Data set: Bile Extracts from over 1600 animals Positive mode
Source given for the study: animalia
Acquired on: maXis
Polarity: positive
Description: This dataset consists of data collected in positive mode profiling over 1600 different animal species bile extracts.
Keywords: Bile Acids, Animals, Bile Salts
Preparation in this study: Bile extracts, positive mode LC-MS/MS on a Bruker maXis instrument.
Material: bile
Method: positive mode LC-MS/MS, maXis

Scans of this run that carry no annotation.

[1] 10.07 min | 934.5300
MZ: [146.984, 184.074, 216.904, 216.926, 226.943, 268.149, 465.223, 600.495, 603.529, 604.561, 625.523, 626.515, 627.481, 723.471, 749.346, 749.403, 749.512, 750.515, 751.526, 782.568, 783.540, 783.584, 808.416, 808.585, 809.576, 810.482, 810.598, 866.510]
relInt: [100, 9, 9, 12, 8, 5, 8, 5, 18, 10, 49, 26, 7, 5, 5, 11, 60, 22, 9, 7, 5, 7, 12, 92, 53, 5, 19, 7]

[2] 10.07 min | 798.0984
MZ: [146.963, 146.984, 184.036, 184.073, 185.074, 599.502, 625.523, 626.516, 723.500, 724.515, 749.494, 750.530, 751.520, 782.520, 782.567, 783.572, 786.525, 786.610, 787.564, 787.615, 795.540]
relInt: [9, 20, 10, 100, 8, 8, 9, 6, 11, 6, 11, 7, 8, 10, 17, 8, 5, 17, 5, 7, 5]

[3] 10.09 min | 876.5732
MZ: [146.982, 164.989, 603.533, 604.538, 625.517, 626.519, 627.521, 749.510, 750.514, 751.512, 808.586, 809.589, 810.591]
relInt: [79, 6, 25, 8, 56, 23, 6, 52, 23, 7, 100, 48, 14]

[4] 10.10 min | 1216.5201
MZ: [146.980, 498.876, 625.510, 723.493, 749.405, 749.511, 750.507, 751.518, 780.553, 782.469, 782.547, 782.587, 783.548, 808.425, 808.588, 809.421, 809.477, 809.590, 810.547, 810.590, 811.555, 811.617, 876.521, 876.578, 877.623, 945.551]
relInt: [4, 4, 7, 6, 5, 22, 5, 4, 5, 4, 15, 12, 6, 6, 100, 5, 5, 48, 5, 10, 9, 8, 10, 16, 7, 5]

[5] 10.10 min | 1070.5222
MZ: [146.981, 184.070, 226.932, 226.956, 603.521, 625.492, 749.447, 749.509, 750.504, 782.559, 783.557, 808.448, 808.581, 809.466, 809.586, 810.550, 810.607, 866.549, 868.555, 876.591]
relInt: [17, 4, 6, 6, 5, 15, 8, 27, 11, 12, 6, 5, 100, 6, 50, 6, 18, 8, 6, 7]

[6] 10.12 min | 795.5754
MZ: [146.981, 164.992, 184.037, 184.074, 185.073, 575.504, 597.496, 599.509, 603.486, 603.547, 625.454, 625.519, 626.517, 723.486, 723.534, 724.499, 749.511, 750.532, 751.524, 780.560, 782.568, 783.569, 784.580, 786.586, 787.559, 787.600]
relInt: [39, 9, 12, 100, 10, 4, 4, 9, 4, 4, 10, 18, 9, 12, 5, 5, 31, 8, 7, 10, 24, 10, 5, 17, 5, 7]

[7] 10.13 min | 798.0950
MZ: [146.981, 184.073, 185.077, 578.533, 599.492, 603.525, 625.514, 626.523, 723.487, 749.521, 750.505, 782.506, 782.561, 783.559, 786.601, 787.559, 787.627]
relInt: [21, 100, 5, 4, 4, 4, 8, 13, 5, 19, 7, 10, 15, 5, 18, 8, 9]

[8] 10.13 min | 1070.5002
MZ: [146.982, 164.992, 226.948, 406.253, 603.554, 604.519, 625.520, 626.505, 666.491, 678.900, 749.519, 750.393, 750.517, 751.528, 780.557, 782.553, 783.556, 808.316, 808.411, 808.589, 809.580, 810.497, 810.533, 810.614, 811.581, 866.566, 867.554, 876.562]
relInt: [26, 7, 8, 5, 15, 5, 28, 8, 5, 5, 35, 7, 16, 5, 8, 13, 8, 7, 10, 100, 59, 9, 8, 13, 9, 12, 7, 6]

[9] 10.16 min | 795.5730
MZ: [146.953, 146.983, 184.072, 185.076, 226.947, 542.464, 599.495, 603.526, 625.509, 626.528, 723.515, 725.543, 749.517, 750.512, 780.565, 782.569, 783.553, 786.473, 786.594, 787.636]
relInt: [5, 42, 100, 8, 8, 4, 10, 4, 12, 7, 7, 4, 12, 13, 7, 20, 6, 5, 8, 5]

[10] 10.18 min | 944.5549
MZ: [146.981, 603.524, 604.540, 625.518, 626.516, 627.521, 749.513, 750.514, 808.581, 809.483, 809.587, 810.589]
relInt: [44, 9, 5, 43, 12, 4, 37, 15, 100, 6, 45, 15]

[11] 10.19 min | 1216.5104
MZ: [146.979, 294.939, 625.508, 749.513, 750.523, 780.545, 782.554, 783.495, 783.549, 784.566, 808.445, 808.581, 809.460, 809.587, 810.588, 834.594, 876.456, 876.569, 877.602, 944.504, 944.563]
relInt: [11, 4, 6, 25, 13, 6, 20, 6, 12, 4, 10, 100, 6, 52, 11, 4, 5, 11, 4, 7, 4]

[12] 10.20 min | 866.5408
MZ: [146.982, 164.987, 226.926, 226.954, 465.241, 603.436, 603.525, 604.544, 625.410, 625.476, 625.523, 626.509, 627.533, 749.292, 749.496, 750.461, 750.517, 782.553, 808.344, 808.418, 808.584, 809.468, 809.499, 809.592, 810.579, 866.545]
relInt: [87, 5, 6, 9, 6, 6, 19, 5, 6, 15, 38, 18, 6, 7, 38, 4, 14, 7, 4, 8, 100, 6, 8, 45, 10, 4]

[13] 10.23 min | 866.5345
MZ: [146.980, 158.961, 226.954, 227.825, 289.199, 465.210, 577.495, 603.531, 604.526, 614.486, 625.514, 626.460, 626.532, 627.537, 749.356, 749.515, 750.509, 751.514, 782.529, 782.587, 783.566, 792.624, 808.419, 808.578, 809.581, 810.585, 811.594, 866.522]
relInt: [86, 5, 11, 5, 5, 7, 7, 15, 12, 5, 50, 8, 28, 5, 10, 69, 31, 10, 7, 11, 7, 5, 6, 100, 57, 18, 7, 5]

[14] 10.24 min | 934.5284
MZ: [146.980, 166.000, 226.947, 524.336, 603.440, 603.509, 603.541, 604.480, 604.530, 625.518, 626.524, 723.503, 749.505, 750.400, 750.513, 751.517, 782.563, 783.572, 784.564, 808.381, 808.442, 808.567, 809.580, 810.546, 810.606, 811.617, 866.537, 868.533]
relInt: [88, 6, 12, 5, 6, 18, 17, 8, 5, 55, 24, 6, 69, 7, 29, 10, 20, 12, 5, 5, 7, 100, 61, 9, 9, 7, 5, 7]

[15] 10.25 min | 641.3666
MZ: [121.100, 124.119, 147.116, 158.953, 161.129, 162.008, 205.185, 215.181, 226.962, 266.262, 272.964, 273.026, 274.007, 274.031, 283.260, 284.265, 287.257, 311.288, 312.293, 331.234, 638.583, 639.559]
relInt: [6, 5, 9, 6, 6, 5, 5, 7, 7, 6, 7, 100, 5, 6, 31, 11, 5, 27, 7, 6, 10, 6]

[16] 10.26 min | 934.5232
MZ: [146.980, 147.969, 164.995, 226.944, 334.033, 335.221, 465.228, 597.502, 603.505, 604.503, 604.550, 625.517, 626.516, 627.516, 749.398, 749.514, 750.441, 750.518, 751.477, 782.554, 783.562, 784.584, 808.403, 808.452, 808.584, 809.577, 810.585, 866.553]
relInt: [48, 5, 4, 5, 4, 7, 9, 5, 12, 6, 5, 35, 13, 4, 5, 48, 5, 16, 4, 12, 7, 5, 7, 9, 100, 34, 16, 5]

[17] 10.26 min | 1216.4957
MZ: [146.982, 625.519, 626.532, 749.426, 749.469, 749.515, 775.490, 782.512, 782.567, 783.522, 783.568, 808.387, 808.460, 808.577, 809.437, 809.589, 810.488, 810.589, 850.614, 876.523, 876.578, 877.524, 877.575, 944.558, 1081.562]
relInt: [7, 14, 4, 5, 8, 17, 4, 6, 11, 5, 9, 7, 9, 100, 5, 70, 5, 9, 5, 7, 15, 4, 11, 6, 5]

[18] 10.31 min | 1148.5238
MZ: [430.920, 625.535, 723.507, 749.477, 750.510, 782.572, 808.408, 808.484, 808.587, 809.446, 809.581, 810.589, 811.602, 876.442, 876.567, 877.591, 878.564, 944.550, 945.549, 1148.534]
relInt: [7, 6, 4, 7, 8, 4, 5, 12, 100, 6, 54, 20, 6, 7, 35, 20, 9, 8, 6, 5]

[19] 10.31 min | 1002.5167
MZ: [123.051, 146.941, 146.981, 216.931, 226.948, 270.973, 355.067, 372.122, 603.484, 603.543, 604.544, 625.443, 625.521, 626.523, 723.492, 724.475, 749.457, 749.510, 750.510, 782.350, 782.562, 783.589, 808.585, 809.585, 810.599, 866.474, 867.535, 869.574]
relInt: [6, 13, 33, 8, 10, 6, 7, 7, 5, 4, 5, 5, 26, 11, 8, 6, 12, 25, 20, 6, 15, 10, 100, 45, 26, 7, 5, 5]

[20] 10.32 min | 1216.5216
MZ: [146.981, 430.876, 600.863, 625.507, 749.512, 750.443, 751.543, 780.545, 782.561, 783.566, 784.571, 808.349, 808.457, 808.587, 809.401, 809.454, 809.591, 810.589, 811.594, 834.611, 858.596, 876.449, 876.557, 877.575, 878.562, 944.560, 1012.518, 1080.555]
relInt: [11, 5, 5, 7, 16, 5, 5, 5, 9, 7, 6, 5, 13, 100, 5, 8, 57, 16, 6, 5, 5, 7, 18, 14, 6, 7, 5, 6]

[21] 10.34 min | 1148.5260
MZ: [146.983, 625.510, 749.408, 749.507, 750.520, 782.565, 808.435, 808.580, 809.455, 809.593, 810.601, 876.577, 877.576]
relInt: [9, 7, 5, 13, 6, 4, 6, 100, 5, 60, 14, 13, 7]

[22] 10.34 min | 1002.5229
MZ: [146.983, 158.957, 216.911, 219.072, 226.944, 294.936, 430.901, 524.277, 599.441, 600.510, 603.524, 604.526, 625.517, 626.509, 724.486, 749.516, 750.513, 781.549, 782.558, 783.508, 783.611, 808.473, 808.583, 809.582, 810.585, 811.548, 867.534, 868.543]
relInt: [15, 9, 5, 5, 18, 9, 7, 8, 5, 6, 9, 7, 27, 12, 6, 41, 19, 5, 12, 5, 5, 6, 100, 45, 11, 6, 9, 9]

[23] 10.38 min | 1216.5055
MZ: [226.954, 627.521, 749.415, 749.505, 750.502, 782.584, 807.572, 808.405, 808.465, 808.579, 809.540, 809.591, 810.587, 811.562, 876.560, 877.545, 877.584]
relInt: [6, 5, 6, 9, 6, 13, 4, 8, 12, 100, 29, 48, 12, 4, 16, 6, 7]

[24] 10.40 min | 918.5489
MZ: [146.983, 164.994, 226.950, 430.907, 575.493, 577.531, 597.481, 598.499, 599.509, 600.493, 721.474, 722.485, 723.394, 723.490, 724.497, 749.511, 780.485, 780.559, 781.554, 782.495, 782.573, 783.574, 808.562, 808.596, 834.579, 854.667, 914.760, 915.675]
relInt: [100, 13, 20, 10, 7, 19, 13, 12, 43, 15, 8, 11, 11, 34, 24, 7, 9, 25, 17, 16, 76, 37, 12, 16, 7, 9, 8, 10]

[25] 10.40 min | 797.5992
MZ: [146.982, 184.073, 185.080, 186.076, 226.953, 599.489, 603.534, 604.544, 625.489, 625.525, 626.521, 724.501, 749.426, 749.508, 750.511, 751.523, 795.592]
relInt: [32, 100, 8, 4, 6, 8, 7, 5, 13, 11, 4, 5, 6, 8, 5, 5, 4]

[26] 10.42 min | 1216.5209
MZ: [109.106, 146.980, 430.919, 626.508, 749.442, 749.495, 750.460, 750.506, 782.556, 783.582, 808.436, 808.583, 809.593, 810.526, 810.588, 811.611, 866.556, 876.575, 877.493, 877.591, 878.563, 918.166, 945.556, 1080.521]
relInt: [4, 10, 7, 5, 4, 10, 5, 7, 8, 6, 10, 100, 56, 8, 21, 5, 5, 16, 5, 10, 6, 4, 5, 6]

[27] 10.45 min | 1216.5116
MZ: [146.984, 603.526, 625.500, 749.513, 750.508, 751.478, 782.572, 808.320, 808.352, 808.584, 809.587, 810.455, 810.541, 810.586, 876.547, 877.529, 877.572, 944.546, 945.544]
relInt: [10, 5, 5, 13, 5, 5, 9, 6, 8, 100, 45, 4, 8, 20, 17, 7, 5, 6, 4]

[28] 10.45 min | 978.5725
MZ: [146.982, 158.966, 226.953, 243.935, 749.504, 750.513, 782.601, 808.468, 808.583, 809.586, 810.586, 811.600, 840.539, 847.619, 850.552, 876.495, 876.602, 877.568, 878.560, 976.717]
relInt: [7, 6, 9, 5, 22, 10, 6, 13, 100, 41, 10, 5, 6, 5, 9, 6, 9, 4, 6, 5]

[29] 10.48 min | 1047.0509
MZ: [105.117, 226.943, 294.945, 393.203, 420.843, 430.918, 625.487, 749.507, 750.508, 780.439, 780.593, 782.549, 783.528, 808.439, 808.587, 809.466, 809.589, 810.469, 810.583, 876.577, 877.586]
relInt: [5, 17, 6, 5, 5, 10, 6, 20, 8, 7, 6, 24, 9, 11, 100, 8, 29, 5, 12, 26, 9]

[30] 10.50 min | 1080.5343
MZ: [146.981, 625.518, 626.525, 749.517, 750.482, 751.496, 782.550, 808.583, 809.452, 809.589, 810.593, 876.576, 877.569]
relInt: [10, 14, 5, 20, 10, 5, 4, 100, 6, 41, 15, 7, 4]

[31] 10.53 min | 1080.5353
MZ: [146.985, 226.950, 625.517, 626.525, 749.514, 750.514, 751.528, 808.370, 808.585, 809.424, 809.584, 810.591, 876.593, 877.542]
relInt: [8, 7, 11, 5, 21, 10, 5, 5, 100, 5, 54, 15, 6, 4]

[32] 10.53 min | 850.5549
MZ: [146.981, 216.922, 263.238, 270.982, 575.477, 577.485, 577.517, 578.523, 597.487, 598.477, 599.377, 599.495, 600.508, 601.502, 721.483, 723.367, 723.495, 724.411, 724.504, 780.534, 781.544, 782.385, 782.560, 783.513, 783.571, 784.549, 784.600, 847.591]
relInt: [100, 7, 6, 6, 12, 24, 20, 9, 9, 10, 7, 38, 17, 6, 13, 8, 46, 6, 13, 15, 11, 7, 72, 17, 22, 6, 7, 6]

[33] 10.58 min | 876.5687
MZ: [146.981, 164.992, 603.538, 604.540, 625.516, 626.521, 627.528, 749.509, 750.514, 751.514, 808.434, 808.582, 809.586, 810.590]
relInt: [68, 5, 25, 10, 50, 21, 4, 56, 23, 5, 5, 100, 51, 13]

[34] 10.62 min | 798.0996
MZ: [146.982, 164.997, 184.072, 185.076, 226.953, 270.945, 577.495, 599.512, 600.548, 603.505, 603.541, 604.486, 625.513, 626.501, 723.449, 723.497, 749.509, 750.500, 781.548, 782.567, 783.574, 786.599, 787.508, 787.599, 795.667, 796.453, 796.506]
relInt: [36, 4, 100, 14, 5, 5, 6, 5, 5, 4, 8, 4, 11, 10, 7, 5, 19, 7, 5, 13, 7, 13, 4, 7, 5, 4, 5]

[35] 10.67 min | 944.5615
MZ: [146.981, 226.953, 603.537, 604.541, 625.518, 626.522, 749.511, 750.517, 751.526, 808.421, 808.584, 809.588, 810.585]
relInt: [44, 4, 8, 5, 36, 18, 38, 19, 4, 5, 100, 49, 12]

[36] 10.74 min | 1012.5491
MZ: [146.981, 603.526, 625.514, 626.517, 749.506, 750.509, 808.583, 809.580, 810.593, 876.591]
relInt: [22, 5, 21, 6, 24, 15, 100, 43, 21, 6]

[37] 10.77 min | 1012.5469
MZ: [146.982, 603.527, 625.509, 626.516, 749.513, 750.516, 751.503, 808.429, 808.581, 809.588, 810.597, 876.578]
relInt: [21, 5, 18, 10, 26, 11, 4, 4, 100, 47, 15, 6]

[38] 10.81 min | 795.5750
MZ: [109.103, 146.981, 164.982, 184.029, 184.074, 521.023, 577.507, 600.475, 611.494, 625.419, 625.520, 626.495, 626.530, 723.493, 724.513, 735.461, 749.435, 749.508, 750.454, 750.503, 780.537, 781.527, 782.587, 783.549, 783.597, 784.536, 786.574, 793.578]
relInt: [6, 36, 8, 9, 100, 5, 7, 6, 6, 5, 18, 6, 11, 6, 5, 6, 6, 18, 7, 13, 8, 6, 25, 6, 7, 8, 6, 5]

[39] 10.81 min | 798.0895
MZ: [135.005, 146.984, 184.073, 185.077, 578.519, 599.501, 603.529, 625.523, 626.535, 723.498, 749.496, 750.464, 750.523, 781.498, 782.565, 783.553, 786.567, 787.614, 795.621]
relInt: [4, 20, 100, 5, 4, 12, 6, 19, 7, 11, 13, 4, 8, 5, 13, 8, 9, 5, 6]

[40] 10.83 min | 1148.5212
MZ: [146.977, 625.511, 626.484, 749.458, 749.510, 750.517, 782.534, 808.370, 808.445, 808.576, 809.475, 809.583, 810.482, 810.586, 811.577, 876.577, 877.570, 878.570]
relInt: [5, 5, 4, 9, 12, 9, 5, 6, 6, 100, 7, 63, 4, 15, 4, 20, 12, 4]

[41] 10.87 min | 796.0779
MZ: [95.091, 96.048, 146.979, 163.993, 184.073, 185.070, 226.949, 457.219, 470.231, 599.490, 602.506, 603.516, 611.527, 625.516, 626.492, 723.498, 736.493, 749.471, 749.519, 750.502, 750.554, 751.513, 782.563, 786.602, 787.607, 793.581]
relInt: [7, 6, 30, 7, 100, 8, 14, 5, 5, 6, 5, 6, 6, 16, 8, 15, 6, 15, 16, 20, 6, 5, 24, 26, 7, 7]

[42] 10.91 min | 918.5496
MZ: [146.948, 146.982, 158.955, 164.992, 226.951, 317.210, 577.510, 597.467, 597.510, 599.494, 600.502, 601.515, 721.468, 723.488, 724.501, 780.494, 780.543, 781.536, 782.351, 782.571, 783.411, 783.484, 783.564, 784.483, 784.540, 784.581, 808.584, 851.697]
relInt: [19, 100, 7, 13, 8, 9, 17, 10, 11, 32, 7, 8, 15, 26, 23, 8, 17, 12, 10, 72, 8, 7, 36, 10, 8, 13, 9, 8]

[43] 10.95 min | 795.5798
MZ: [146.958, 146.983, 151.049, 164.984, 184.073, 185.064, 186.089, 226.949, 599.499, 600.469, 619.454, 625.526, 626.488, 626.529, 662.620, 723.504, 737.480, 749.508, 780.563, 782.579, 783.573, 786.476, 786.540, 786.596, 787.560, 787.609, 793.536, 795.588]
relInt: [10, 42, 7, 5, 100, 6, 5, 10, 5, 6, 5, 15, 6, 10, 5, 15, 5, 11, 7, 17, 15, 6, 6, 12, 5, 10, 5, 10]

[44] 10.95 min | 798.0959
MZ: [106.966, 146.977, 147.986, 158.970, 184.011, 184.076, 239.211, 358.018, 598.494, 599.467, 603.557, 625.524, 626.522, 627.531, 662.618, 723.498, 724.496, 749.519, 750.513, 782.489, 782.570, 783.574, 786.573, 787.592, 788.597, 794.573, 795.501, 796.570]
relInt: [5, 19, 5, 6, 4, 100, 5, 5, 5, 6, 5, 6, 5, 5, 12, 9, 7, 14, 5, 6, 17, 10, 7, 6, 9, 6, 8, 7]

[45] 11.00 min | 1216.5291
MZ: [362.930, 723.489, 749.446, 749.521, 782.570, 783.575, 808.305, 808.435, 808.591, 809.460, 809.594, 810.514, 810.602, 811.571, 838.839, 876.509, 876.583, 877.584, 878.566, 878.607, 926.267, 944.556, 945.572, 1012.485, 1012.552, 1013.544, 1081.577]
relInt: [5, 6, 5, 7, 10, 9, 5, 7, 100, 6, 57, 5, 18, 5, 5, 9, 25, 25, 5, 5, 4, 6, 12, 5, 9, 5, 8]

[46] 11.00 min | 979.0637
MZ: [226.946, 315.105, 316.204, 430.919, 549.732, 625.521, 625.558, 635.874, 724.503, 749.418, 749.526, 750.509, 765.806, 780.559, 782.583, 783.558, 808.582, 809.515, 809.602, 810.454, 810.546, 810.598, 848.513, 876.530, 876.607, 877.566]
relInt: [12, 5, 5, 6, 5, 9, 5, 7, 5, 6, 10, 14, 5, 10, 12, 6, 100, 9, 42, 6, 10, 9, 7, 6, 8, 13]

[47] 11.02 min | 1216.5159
MZ: [226.953, 430.888, 625.510, 749.470, 749.525, 750.520, 780.546, 782.552, 783.562, 808.356, 808.421, 808.505, 808.589, 809.461, 809.590, 810.589, 811.613, 835.600, 876.484, 876.571, 877.576, 944.529, 944.566, 945.558]
relInt: [5, 5, 7, 5, 10, 7, 4, 5, 8, 7, 7, 31, 100, 4, 66, 14, 6, 5, 6, 15, 17, 5, 5, 5]

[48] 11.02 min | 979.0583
MZ: [146.985, 216.918, 226.953, 501.935, 566.879, 625.514, 721.442, 749.487, 780.542, 782.569, 783.561, 808.417, 808.480, 808.581, 809.467, 809.589, 810.520, 810.589, 811.564, 876.498, 876.578, 877.495]
relInt: [8, 4, 6, 5, 4, 4, 4, 8, 5, 12, 4, 4, 8, 100, 9, 44, 6, 4, 6, 8, 20, 6]

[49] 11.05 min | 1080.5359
MZ: [146.984, 625.513, 626.518, 749.508, 750.520, 782.574, 808.454, 808.585, 809.430, 809.585, 810.493, 810.593, 876.587, 877.565]
relInt: [13, 12, 5, 25, 11, 5, 13, 100, 5, 53, 4, 15, 7, 6]

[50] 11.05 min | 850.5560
MZ: [146.982, 164.995, 226.953, 246.014, 265.252, 467.254, 575.502, 577.513, 578.511, 597.480, 598.458, 598.500, 599.430, 599.502, 600.482, 665.481, 721.461, 722.501, 723.492, 724.496, 725.516, 780.527, 781.558, 782.430, 782.566, 783.579, 784.539, 784.584]
relInt: [100, 12, 8, 10, 10, 7, 8, 33, 14, 16, 9, 10, 6, 67, 13, 6, 17, 7, 72, 26, 8, 13, 13, 11, 86, 53, 7, 12]

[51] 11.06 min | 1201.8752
MZ: [146.978, 430.900, 626.511, 749.451, 749.502, 781.557, 782.565, 783.436, 783.547, 808.398, 808.592, 809.358, 809.509, 809.588, 810.597, 811.600, 876.554, 877.557, 893.609, 926.578, 944.576, 1053.972, 1070.483]
relInt: [6, 5, 5, 4, 8, 5, 11, 7, 5, 8, 100, 6, 13, 42, 12, 6, 11, 4, 5, 4, 5, 4, 5]
